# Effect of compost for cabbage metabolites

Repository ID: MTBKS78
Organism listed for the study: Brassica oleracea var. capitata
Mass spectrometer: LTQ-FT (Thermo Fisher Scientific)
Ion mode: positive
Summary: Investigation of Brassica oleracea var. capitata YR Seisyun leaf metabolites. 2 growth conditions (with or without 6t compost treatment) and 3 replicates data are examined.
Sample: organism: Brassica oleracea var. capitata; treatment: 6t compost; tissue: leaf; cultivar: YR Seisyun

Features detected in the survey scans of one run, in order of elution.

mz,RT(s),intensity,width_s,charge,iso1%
458.186,387,2.7e5,7,-,-
1044.382,387,1.8e5,10,1,37
522.202,387,1.3e5,9,-,-
685.239,387,1.0e5,10,1,21
360.141,387,8.7e4,17,1,22
432.171,387,6.0e4,10,-,-
157.097,387,5.8e4,7,-,-
380.032,387,5.8e4,17,-,-
702.235,387,5.6e4,12,-,-
360.150,389,6.5e5,20,-,-
490.176,389,6.0e5,10,1,11
702.266,389,3.6e5,15,1,28
360.146,389,9.6e4,15,-,-
503.208,389,7.4e4,11,-,-
1386.497,389,6.0e4,9,1,63
832.293,389,5.9e4,10,-,-
343.123,389,5.1e4,9,-,-
487.165,389,5.0e4,9,-,-
325.113,391,3.8e5,8,-,-
264.071,392,2.6e5,14,-,-
489.192,392,1.0e5,19,1,22
846.308,392,9.0e4,8,-,-
360.154,392,6.2e4,12,-,-
264.069,392,5.2e4,11,-,-
504.192,394,6.6e5,8,1,20
623.214,395,6.8e4,9,-,-
677.180,395,6.7e4,7,-,-
522.202,401,1.3e5,11,1,15
543.132,401,8.9e4,8,-,-
810.916,408,1.1e5,18,1,13
242.087,408,9.8e4,12,-,-
263.016,408,8.3e4,16,-,-
380.032,408,7.8e4,32,-,-
1118.720,410,5.4e4,24,1,69
377.041,411,5.0e4,41,-,-
441.066,413,4.0e5,6,-,-
344.083,413,1.9e5,6,-,-
424.036,413,6.1e4,8,-,-
441.062,413,5.1e4,6,-,-
664.115,416,1.2e5,10,-,-
